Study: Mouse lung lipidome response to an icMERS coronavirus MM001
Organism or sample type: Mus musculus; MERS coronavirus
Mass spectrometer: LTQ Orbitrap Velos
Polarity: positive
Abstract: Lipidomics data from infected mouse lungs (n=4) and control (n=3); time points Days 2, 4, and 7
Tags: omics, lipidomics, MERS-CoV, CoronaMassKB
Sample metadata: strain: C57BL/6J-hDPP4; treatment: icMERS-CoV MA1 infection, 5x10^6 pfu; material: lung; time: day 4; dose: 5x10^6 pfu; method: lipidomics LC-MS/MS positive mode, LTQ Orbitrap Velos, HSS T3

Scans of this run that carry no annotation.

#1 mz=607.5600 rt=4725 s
137.1552: 2 / 151.1169: 3 / 165.1968: 2 / 249.3107: 5 / 267.2714: 26 / 296.3632: 7 / 323.2994: 2 / 352.4350: 11 / 495.4217: 5 / 547.4238: 4 / 549.5952: 2 / 551.4167: 59 / 588.9642: 3 / 589.6240: 12 / 590.8042: 100

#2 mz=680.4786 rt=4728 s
309.3216: 3 / 323.3142: 5 / 381.3593: 4 / 416.4660: 3 / 493.5237: 3 / 550.6022: 3 / 551.5007: 3 / 562.5723: 3 / 567.5956: 4 / 568.5250: 3 / 593.6002: 3 / 601.6951: 3 / 603.5997: 4 / 620.6997: 10 / 621.4677: 7 / 622.4963: 14 / 623.4756: 4 / 624.5423: 25 / 625.3392: 3 / 626.6739: 3 / 627.5993: 2 / 636.6606: 4 / 645.0776: 3 / 645.7744: 6 / 649.9256: 4 / 662.7009: 100 / 663.7399: 79 / 664.9352: 5

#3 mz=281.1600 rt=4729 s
123.1541: 3 / 139.1098: 2 / 141.1489: 2 / 149.0734: 6 / 150.0231: 12 / 151.0537: 12 / 153.1562: 2 / 166.1734: 2 / 179.1684: 1 / 181.2318: 2 / 183.1148: 1 / 184.1131: 1 / 193.2169: 2 / 205.1329: 24 / 206.1826: 45 / 207.1443: 100 / 208.2105: 3 / 221.2416: 13 / 222.0991: 2 / 223.0874: 3 / 237.1996: 2 / 239.2731: 5 / 245.2736: 11 / 246.2570: 2 / 253.2885: 3 / 263.2765: 66 / 264.2637: 13

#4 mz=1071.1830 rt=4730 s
427.1288: 8 / 566.3358: 10 / 683.6973: 8 / 756.2998: 8 / 766.8198: 10 / 789.6014: 12 / 800.1080: 7 / 813.7697: 7 / 816.0183: 10 / 819.7278: 11 / 826.1261: 9 / 830.0580: 18 / 898.5021: 8 / 930.7184: 14 / 941.4775: 8 / 984.1377: 11 / 988.0029: 8 / 996.0015: 8 / 1011.2102: 15 / 1012.1646: 26 / 1012.9380: 29 / 1014.1562: 14 / 1015.1722: 8 / 1016.9305: 7 / 1028.8085: 18 / 1036.8105: 33 / 1054.2249: 100 / 1055.3582: 96

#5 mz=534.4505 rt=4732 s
273.9066: 89 / 341.1347: 77 / 341.1722: 85 / 429.2473: 100 / 466.3258: 86 / 495.8199: 85

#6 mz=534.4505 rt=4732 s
153.9622: 7 / 252.2873: 6 / 253.2394: 5 / 278.2698: 11 / 342.4002: 6 / 349.3124: 6 / 403.4577: 6 / 413.3378: 6 / 417.8219: 9 / 420.4162: 10 / 428.4060: 5 / 439.4048: 8 / 447.4411: 25 / 449.5125: 8 / 471.5433: 10 / 473.7498: 8 / 474.7856: 21 / 475.4163: 25 / 476.4508: 20 / 487.5182: 6 / 489.4949: 6 / 498.5070: 14 / 499.5814: 19 / 501.5211: 7 / 516.5132: 100 / 517.4137: 89 / 518.3616: 18 / 526.1147: 11

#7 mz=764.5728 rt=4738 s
184.1271: 8 / 378.4674: 3 / 465.7646: 4 / 467.5495: 5 / 493.6630: 6 / 537.6176: 3 / 547.8018: 3 / 575.6089: 3 / 576.8378: 3 / 618.0009: 4 / 623.6684: 100 / 633.8972: 6 / 640.9200: 4 / 666.8489: 3 / 679.7587: 4 / 686.7563: 3 / 690.7798: 3 / 704.7200: 11 / 705.5920: 4 / 706.6553: 7 / 707.5414: 3 / 721.8434: 7 / 728.7847: 7 / 729.8215: 4 / 746.1592: 3 / 746.8939: 45 / 747.7561: 27 / 755.7385: 4

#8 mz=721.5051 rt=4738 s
96.8724: 2 / 109.1011: 4 / 146.0471: 2 / 175.9863: 2 / 184.0730: 100 / 185.0761: 10 / 195.0992: 4 / 195.9259: 2 / 212.2672: 2 / 226.9365: 3 / 261.3091: 2 / 343.0525: 2 / 351.2285: 3 / 352.2334: 3 / 384.4138: 2 / 396.1956: 2 / 443.5114: 2 / 469.1967: 2 / 499.4297: 2 / 510.3685: 2 / 515.4034: 2 / 521.9180: 2 / 549.3265: 2 / 573.9866: 2 / 595.3248: 4 / 601.5125: 3 / 659.5068: 2 / 662.2892: 2

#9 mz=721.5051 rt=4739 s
184.0790: 29 / 351.3748: 6 / 413.2502: 10 / 465.4555: 6 / 489.7583: 7 / 533.4318: 15 / 575.5640: 10 / 591.4267: 6 / 595.4601: 29 / 597.6624: 17 / 598.7922: 6 / 603.0601: 6 / 606.7881: 12 / 623.5727: 33 / 633.6968: 7 / 634.7903: 9 / 647.6359: 11 / 661.5825: 56 / 663.5656: 34 / 676.7328: 6 / 677.6674: 6 / 685.6852: 18 / 686.7773: 13 / 702.7820: 38 / 703.7524: 100 / 704.7767: 40 / 705.6691: 10 / 712.0968: 9

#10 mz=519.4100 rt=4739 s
97.1008: 46 / 99.0798: 30 / 109.1011: 100 / 111.1171: 38 / 123.1167: 94 / 127.0982: 32 / 181.0828: 64 / 195.0975: 49 / 215.1174: 43 / 253.1412: 53 / 255.1195: 70 / 258.7134: 38 / 262.2511: 57 / 292.7114: 36 / 313.1587: 37 / 358.8053: 38 / 371.1971: 37 / 447.4900: 38 / 461.2651: 46 / 490.8851: 35

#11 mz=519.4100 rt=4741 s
253.2883: 7 / 281.3439: 4 / 359.3799: 4 / 371.3761: 3 / 385.3937: 3 / 387.4110: 5 / 389.1495: 3 / 407.3719: 6 / 427.4712: 4 / 431.4364: 9 / 432.4507: 3 / 443.4429: 5 / 445.3785: 8 / 457.4421: 9 / 459.3542: 25 / 460.3532: 3 / 461.3457: 33 / 462.3773: 4 / 463.8055: 4 / 475.5157: 5 / 476.5198: 5 / 477.4973: 6 / 483.7387: 7 / 484.4214: 4 / 499.1624: 3 / 501.5696: 100 / 502.5669: 16 / 511.0040: 7

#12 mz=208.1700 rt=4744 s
166.0856: 1 / 166.1227: 1 / 190.1580: 1 / 208.1693: 100

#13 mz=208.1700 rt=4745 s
100.1176: 8 / 137.1320: 3 / 148.1782: 37 / 149.1306: 35 / 162.1942: 26 / 166.1583: 77 / 167.1527: 28 / 175.9809: 17 / 180.1341: 25 / 190.2389: 100 / 191.2231: 84

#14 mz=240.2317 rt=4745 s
111.0781: 2 / 123.1647: 6 / 126.0952: 1 / 135.0080: 1 / 140.1767: 4 / 141.1614: 2 / 150.9447: 3 / 154.1845: 4 / 164.9385: 6 / 166.1903: 6 / 170.1511: 3 / 178.1284: 2 / 179.1111: 3 / 180.2137: 100 / 181.1664: 50 / 182.0997: 49 / 184.2140: 3 / 195.1726: 5 / 205.2122: 3 / 206.2381: 3 / 210.2667: 2 / 222.2664: 53 / 223.2808: 34

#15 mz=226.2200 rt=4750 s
86.1004: 10 / 94.0906: 16 / 100.1252: 10 / 122.1166: 2 / 126.0891: 1 / 127.1217: 2 / 130.1106: 1 / 137.1774: 2 / 141.1660: 5 / 152.1859: 6 / 153.1159: 7 / 164.1629: 4 / 166.1812: 100 / 168.1515: 10 / 169.1850: 12 / 179.1538: 4 / 180.1354: 10 / 181.0805: 18 / 183.2290: 4 / 184.1236: 13 / 185.0256: 9 / 190.1855: 3 / 193.1912: 3 / 194.1613: 2 / 198.2361: 7 / 208.1943: 61 / 209.1530: 19 / 210.2311: 2

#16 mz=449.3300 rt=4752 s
129.1048: 4 / 233.2272: 4 / 259.1733: 4 / 289.2516: 54 / 290.2123: 70 / 291.3298: 91 / 307.3220: 11 / 308.3466: 23 / 309.2696: 26 / 317.3116: 3 / 335.3595: 3 / 350.4019: 5 / 363.6751: 5 / 369.4415: 4 / 387.3565: 7 / 389.2472: 35 / 389.9997: 5 / 391.3235: 20 / 392.3844: 8 / 403.2769: 7 / 405.4234: 5 / 408.1937: 8 / 413.2863: 5 / 414.4051: 9 / 417.3248: 5 / 431.5089: 100 / 432.3761: 23 / 433.3141: 13

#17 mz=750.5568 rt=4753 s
184.0870: 6 / 361.3691: 18 / 364.3091: 64 / 366.4422: 6 / 369.1401: 5 / 387.3226: 17 / 390.3269: 100 / 479.5462: 8 / 484.2341: 6 / 494.4495: 5 / 562.3865: 5 / 573.4729: 4 / 609.5624: 10 / 626.7365: 41 / 652.7456: 20 / 661.7794: 6 / 663.5287: 18 / 666.9384: 4 / 678.7605: 5 / 690.4912: 22 / 691.7710: 6 / 692.6414: 10 / 714.9094: 6 / 715.9435: 7 / 721.4086: 5 / 732.5934: 98 / 733.6104: 39 / 734.4515: 7

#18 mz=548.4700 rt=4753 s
264.2815: 6 / 267.2787: 5 / 305.2034: 10 / 313.1315: 9 / 319.2182: 5 / 417.3071: 7 / 435.2074: 7 / 436.3294: 5 / 461.3563: 16 / 467.3409: 5 / 471.3542: 7 / 472.3550: 6 / 475.3318: 13 / 487.5712: 7 / 488.4979: 25 / 489.3478: 21 / 490.4487: 26 / 491.4822: 6 / 493.3450: 6 / 502.5714: 8 / 504.4621: 6 / 505.4643: 10 / 506.4241: 7 / 512.3401: 13 / 513.4364: 12 / 530.5797: 100 / 531.5199: 64 / 532.2706: 9

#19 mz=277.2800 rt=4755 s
100.1120: 1 / 132.1381: 45 / 146.1538: 100 / 221.1168: 4

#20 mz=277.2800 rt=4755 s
132.1662: 36 / 132.8790: 1 / 146.1911: 100 / 219.2738: 1 / 221.1591: 2 / 231.2413: 1 / 249.2878: 1 / 259.2911: 3 / 260.2506: 1

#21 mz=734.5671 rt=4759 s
184.1073: 100 / 184.9707: 4 / 478.5454: 2 / 496.6598: 1 / 611.4126: 1 / 649.4841: 1 / 674.5204: 3 / 675.6354: 2 / 676.6780: 2 / 690.7122: 1 / 698.4545: 1 / 699.6088: 2 / 715.7694: 3 / 716.8905: 12 / 717.8450: 11

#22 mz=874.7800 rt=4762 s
184.1317: 2 / 184.9813: 1 / 263.2729: 2 / 300.3239: 7 / 313.2486: 2 / 551.5970: 1 / 573.5522: 2 / 575.5731: 87 / 576.6794: 6 / 577.6259: 69 / 578.6407: 1 / 579.7720: 1 / 600.6825: 3 / 601.6062: 100 / 602.5859: 3 / 603.6346: 18 / 689.8367: 2 / 774.0332: 1 / 814.6315: 3 / 815.7183: 2 / 830.7812: 1 / 839.9022: 11 / 857.0111: 8 / 857.9020: 81 / 858.8960: 2

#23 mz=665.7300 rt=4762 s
352.3936: 12 / 353.3967: 6 / 356.3883: 1 / 357.3922: 1 / 646.7217: 5 / 647.7247: 6 / 665.7355: 100

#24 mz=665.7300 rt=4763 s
311.3276: 6 / 542.7051: 3 / 552.5227: 3 / 553.5187: 12 / 605.5423: 5 / 607.7513: 5 / 608.5674: 26 / 609.5234: 100 / 630.6279: 4 / 646.9487: 26 / 647.8300: 39 / 648.7110: 21

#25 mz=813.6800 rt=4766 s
184.0097: 100 / 184.9297: 2 / 515.5596: 1 / 532.6813: 1 / 557.5818: 1 / 628.7592: 2 / 672.9875: 1 / 699.4984: 1 / 711.8853: 1 / 725.7448: 1 / 728.8639: 2 / 739.0847: 1 / 743.7201: 1 / 753.6528: 5 / 754.7614: 4 / 755.6680: 1 / 769.7268: 1 / 777.9015: 1 / 795.7936: 36 / 796.8641: 4

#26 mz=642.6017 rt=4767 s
97.1008: 5 / 109.1013: 9 / 149.0175: 5 / 192.9662: 4 / 210.2416: 5 / 219.8832: 6 / 224.9328: 5 / 237.7896: 5 / 255.2322: 17 / 263.2082: 5 / 283.2621: 7 / 302.7562: 5 / 314.7081: 5 / 318.3740: 5 / 330.3900: 5 / 428.0403: 5 / 444.1041: 6 / 525.5902: 12 / 579.0450: 6 / 618.8374: 6 / 642.5938: 100

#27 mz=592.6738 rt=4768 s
591.5505: 1 / 591.6626: 11 / 592.3068: 1 / 592.3939: 1 / 592.4374: 1 / 592.4905: 1 / 592.6743: 100 / 592.8341: 1 / 592.8731: 1 / 592.9185: 1 / 592.9609: 1

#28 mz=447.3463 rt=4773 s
99.1218: 20 / 141.1281: 80 / 141.9693: 2 / 149.0457: 6 / 287.0604: 2 / 289.2564: 100 / 307.2997: 33 / 430.3843: 2

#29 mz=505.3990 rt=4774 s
153.0699: 5 / 195.1628: 5 / 264.1470: 6 / 281.2038: 14 / 313.1528: 4 / 323.3104: 6 / 333.2377: 4 / 337.3660: 5 / 338.4107: 4 / 357.2606: 5 / 405.1491: 10 / 408.5000: 7 / 413.4621: 4 / 417.3802: 7 / 431.3705: 7 / 442.4886: 4 / 445.3676: 10 / 446.2995: 9 / 447.4329: 26 / 455.5278: 4 / 461.3649: 4 / 469.7338: 10 / 471.7990: 4 / 477.5084: 7 / 487.4724: 100 / 488.3674: 18 / 496.7358: 9 / 497.5032: 10

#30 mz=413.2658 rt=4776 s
129.0401: 5 / 255.2875: 15 / 269.3246: 12 / 273.2232: 6 / 283.3022: 5 / 301.1829: 100 / 302.1324: 17 / 313.2765: 11 / 325.2586: 7 / 339.1605: 5 / 353.2864: 26 / 354.2717: 6 / 355.1548: 9 / 377.2755: 7 / 395.3364: 48 / 396.2038: 14

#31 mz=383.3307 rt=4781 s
95.0986: 4 / 147.1811: 4 / 157.0750: 3 / 161.1380: 3 / 163.1857: 7 / 183.2265: 4 / 189.2203: 6 / 213.2306: 5 / 215.2726: 3 / 235.2418: 3 / 251.3060: 7 / 273.2143: 3 / 285.3055: 3 / 301.3418: 13 / 309.3247: 8 / 322.3545: 9 / 323.3041: 36 / 324.2693: 9 / 325.2613: 13 / 327.2657: 43 / 328.2941: 11 / 337.3610: 4 / 339.3600: 3 / 341.4115: 4 / 347.3588: 9 / 365.4132: 100 / 366.3807: 23 / 367.3005: 4

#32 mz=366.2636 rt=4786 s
123.0075: 4 / 136.9581: 7 / 138.9797: 8 / 161.0949: 6 / 169.1805: 4 / 216.2025: 4 / 221.1317: 4 / 240.1439: 10 / 244.2914: 4 / 248.2968: 4 / 250.1220: 5 / 279.2831: 6 / 282.9660: 6 / 289.2159: 4 / 292.1073: 7 / 296.3528: 7 / 306.1897: 24 / 307.0419: 11 / 309.2488: 24 / 320.3586: 7 / 321.2941: 15 / 322.3478: 25 / 330.3594: 6 / 334.8229: 9 / 336.1993: 6 / 340.1571: 7 / 348.3790: 90 / 349.4120: 100

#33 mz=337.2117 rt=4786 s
123.0726: 5 / 151.1060: 3 / 175.1275: 3 / 179.0261: 14 / 193.0995: 4 / 197.1168: 5 / 217.2454: 4 / 221.1850: 7 / 222.2760: 4 / 223.1654: 4 / 237.2190: 5 / 238.2601: 4 / 239.2252: 6 / 247.2034: 4 / 249.1604: 8 / 263.1829: 6 / 277.2086: 49 / 279.1467: 13 / 280.3031: 3 / 291.2155: 4 / 293.1523: 4 / 294.2970: 4 / 295.2402: 10 / 296.1661: 3 / 301.3001: 6 / 309.1987: 4 / 319.2643: 100 / 320.2254: 19

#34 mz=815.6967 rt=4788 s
184.0359: 100 / 185.0697: 4 / 674.6560: 1 / 753.9629: 1 / 755.6421: 5 / 757.7783: 2 / 772.7520: 2 / 797.7786: 31 / 798.6816: 3

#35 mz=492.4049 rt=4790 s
104.8967: 24 / 153.0022: 25 / 167.9944: 39 / 175.1116: 65 / 177.0942: 20 / 224.0189: 30 / 253.7350: 24 / 255.9327: 28 / 270.2429: 100 / 408.2951: 29 / 454.1214: 30 / 455.6748: 26 / 474.2748: 28

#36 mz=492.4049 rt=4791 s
123.1477: 5 / 211.2238: 4 / 239.2473: 5 / 285.3325: 5 / 313.3434: 5 / 334.3114: 5 / 392.3035: 6 / 405.4366: 7 / 407.7085: 6 / 415.3684: 6 / 417.3609: 6 / 419.3845: 7 / 431.3843: 4 / 432.4282: 26 / 433.3543: 20 / 434.3537: 24 / 435.4984: 5 / 437.5042: 6 / 446.6887: 8 / 447.4825: 100 / 448.2900: 8 / 451.1318: 5 / 456.3697: 8 / 457.3527: 15 / 474.4794: 99 / 475.4074: 88 / 476.4602: 5 / 478.3514: 4

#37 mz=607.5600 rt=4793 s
137.1704: 3 / 151.1712: 4 / 495.4429: 7 / 547.5212: 6 / 549.6365: 3 / 551.4467: 73 / 589.5291: 14 / 590.8124: 100 / 591.8663: 3

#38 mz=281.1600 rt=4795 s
135.1096: 1 / 147.1808: 1 / 149.0852: 6 / 150.0611: 11 / 151.0289: 11 / 153.1217: 2 / 155.0180: 1 / 163.1951: 1 / 167.1953: 3 / 179.2238: 2 / 181.2323: 2 / 183.1826: 2 / 189.2118: 1 / 193.2333: 3 / 205.0583: 23 / 206.1154: 41 / 207.1435: 100 / 211.2115: 1 / 221.2243: 11 / 225.1761: 2 / 235.1396: 7 / 237.2783: 2 / 239.2148: 5 / 245.2094: 9 / 246.3109: 2 / 253.2458: 3 / 263.2247: 50 / 264.1933: 10

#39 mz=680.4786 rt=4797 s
255.1922: 3 / 319.1714: 5 / 396.4207: 3 / 415.3319: 4 / 462.6575: 4 / 492.5161: 4 / 577.5763: 4 / 592.3281: 4 / 593.7125: 6 / 604.7316: 5 / 605.7102: 3 / 606.4608: 9 / 607.5157: 4 / 608.7042: 4 / 619.3556: 5 / 620.5283: 29 / 621.6294: 4 / 622.6157: 9 / 623.6868: 10 / 624.5767: 48 / 636.8150: 10 / 643.3625: 4 / 644.8209: 8 / 645.6791: 10 / 647.8881: 8 / 662.5527: 100 / 663.6301: 60 / 664.5445: 3

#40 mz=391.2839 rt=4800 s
113.1124: 36 / 149.0452: 93 / 167.0020: 17 / 259.2227: 1 / 260.1423: 2 / 261.1289: 17 / 279.1846: 100 / 373.4416: 3

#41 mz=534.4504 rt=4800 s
217.2498: 5 / 255.2351: 8 / 309.2255: 7 / 329.2473: 11 / 365.2822: 6 / 389.3369: 5 / 399.2504: 4 / 402.3882: 5 / 415.8952: 6 / 441.4706: 5 / 443.4174: 7 / 446.2203: 7 / 447.2908: 17 / 455.4428: 6 / 457.3593: 8 / 461.4297: 8 / 474.3658: 19 / 475.3270: 19 / 476.3079: 19 / 477.1495: 8 / 490.4715: 6 / 491.6988: 10 / 492.9507: 22 / 498.5803: 10 / 499.4468: 6 / 516.5966: 100 / 517.5283: 58 / 525.6992: 5

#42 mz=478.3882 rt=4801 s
197.1219: 4 / 227.2540: 3 / 251.3119: 3 / 256.2576: 7 / 265.2213: 4 / 266.2321: 4 / 330.2047: 5 / 343.1686: 5 / 349.2580: 4 / 365.4472: 3 / 384.4308: 3 / 391.3823: 19 / 396.2943: 3 / 401.3995: 6 / 405.0227: 6 / 407.3034: 4 / 418.0695: 27 / 419.2949: 25 / 420.3965: 22 / 421.3438: 9 / 425.3605: 3 / 433.8763: 6 / 435.3510: 4 / 437.2336: 9 / 442.5054: 9 / 443.3914: 11 / 460.4263: 94 / 461.4755: 100

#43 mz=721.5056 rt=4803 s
109.1018: 3 / 123.1164: 2 / 181.0825: 5 / 184.0730: 100 / 185.0767: 9 / 198.9855: 2 / 255.1181: 3 / 324.0224: 2 / 325.1580: 2 / 368.7376: 2 / 469.1954: 6 / 595.3326: 4 / 623.5026: 3 / 626.5904: 2

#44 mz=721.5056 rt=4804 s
184.1078: 30 / 185.1152: 8 / 293.3105: 5 / 421.3228: 6 / 533.4603: 7 / 537.3383: 8 / 589.4253: 6 / 590.5685: 5 / 595.5335: 30 / 597.7177: 17 / 598.6932: 5 / 603.5598: 7 / 606.7167: 6 / 623.7454: 26 / 636.5096: 8 / 656.1290: 5 / 659.6692: 8 / 660.4951: 9 / 661.5917: 55 / 662.6244: 7 / 663.4922: 18 / 674.8723: 5 / 677.7886: 5 / 685.6241: 14 / 702.7559: 26 / 703.7153: 100 / 704.5398: 32 / 705.4662: 11

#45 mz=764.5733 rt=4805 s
95.0215: 4 / 102.1278: 65 / 107.0869: 4 / 109.1023: 4 / 123.0806: 4 / 170.2102: 4 / 184.0732: 100 / 185.0764: 20 / 186.0786: 7 / 188.9774: 3 / 247.2928: 4 / 283.2664: 4 / 311.8004: 4 / 329.1604: 4 / 428.5108: 4 / 454.0759: 4 / 558.3696: 4 / 623.5016: 21 / 665.7028: 4 / 726.0874: 4

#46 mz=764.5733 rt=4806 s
184.0987: 17 / 185.1209: 7 / 465.5641: 7 / 480.4178: 4 / 486.5732: 4 / 491.5451: 8 / 493.5905: 12 / 508.5672: 7 / 521.8240: 6 / 547.5902: 4 / 575.6672: 7 / 603.8320: 4 / 606.7216: 6 / 616.1793: 4 / 623.6747: 100 / 640.9341: 5 / 663.6853: 4 / 679.6749: 4 / 704.6914: 10 / 705.7831: 11 / 706.6252: 10 / 707.4877: 5 / 721.7345: 5 / 728.7542: 7 / 729.7535: 8 / 730.4165: 4 / 746.7732: 73 / 747.7632: 39

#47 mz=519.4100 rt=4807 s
195.0707: 8 / 237.2219: 8 / 241.2247: 5 / 253.2367: 5 / 255.2458: 5 / 281.2800: 6 / 311.2293: 5 / 313.2990: 9 / 327.3102: 7 / 329.3134: 5 / 387.3829: 12 / 406.9611: 8 / 413.2363: 8 / 415.3882: 5 / 429.0130: 5 / 431.5009: 8 / 432.3541: 5 / 443.4440: 5 / 445.1991: 9 / 459.2694: 38 / 460.3023: 11 / 461.3159: 40 / 473.3463: 7 / 475.4117: 8 / 477.4565: 5 / 483.5340: 9 / 501.4859: 100 / 502.3761: 29

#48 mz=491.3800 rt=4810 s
95.0856: 88 / 97.1012: 61 / 109.1012: 98 / 123.0426: 66 / 181.0849: 74 / 211.0944: 82 / 225.9903: 56 / 255.1183: 100 / 269.1321: 96 / 310.9743: 67 / 352.8249: 51 / 392.3842: 74 / 417.2198: 87 / 441.7686: 53 / 473.1963: 62 / 473.2949: 59

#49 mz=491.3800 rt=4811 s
207.2297: 3 / 283.2435: 3 / 329.1760: 3 / 333.2887: 3 / 345.3322: 6 / 361.3451: 5 / 366.4179: 5 / 379.2408: 4 / 403.2341: 11 / 404.3955: 4 / 417.3275: 7 / 429.3293: 4 / 431.2811: 22 / 432.4031: 10 / 433.3105: 23 / 434.2484: 3 / 435.3082: 7 / 445.4761: 6 / 447.4130: 4 / 449.3330: 4 / 450.3098: 5 / 455.4270: 12 / 456.4174: 5 / 463.4199: 3 / 473.4655: 100 / 474.4366: 27 / 482.9165: 8 / 483.5291: 4

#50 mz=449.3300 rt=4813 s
142.1508: 92 / 149.0164: 13 / 179.1601: 5 / 225.2144: 11 / 288.9462: 34 / 290.1644: 89 / 291.2909: 100 / 307.2664: 6 / 308.2184: 31 / 309.2260: 30 / 351.7059: 8 / 361.3174: 13 / 363.2940: 8 / 368.3094: 6 / 371.3052: 12 / 375.2905: 5 / 377.4156: 7 / 386.2739: 7 / 387.4393: 10 / 389.3669: 18 / 391.3023: 34 / 403.2805: 16 / 413.4606: 7 / 430.3963: 12 / 431.3985: 83 / 432.4875: 34 / 433.2830: 8 / 440.4640: 6

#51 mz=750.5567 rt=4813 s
361.3586: 14 / 364.3305: 43 / 365.2616: 10 / 387.3540: 16 / 390.2946: 70 / 477.4331: 5 / 493.4513: 6 / 609.7756: 7 / 620.3671: 4 / 626.6798: 26 / 632.7987: 6 / 652.7023: 21 / 661.6702: 4 / 663.6382: 20 / 665.5983: 5 / 676.5349: 4 / 688.5895: 7 / 689.8049: 9 / 690.6206: 17 / 692.4358: 8 / 705.6388: 5 / 707.6639: 8 / 714.7471: 5 / 715.7174: 9 / 722.5446: 4 / 731.9692: 12 / 732.6685: 100 / 733.6123: 32
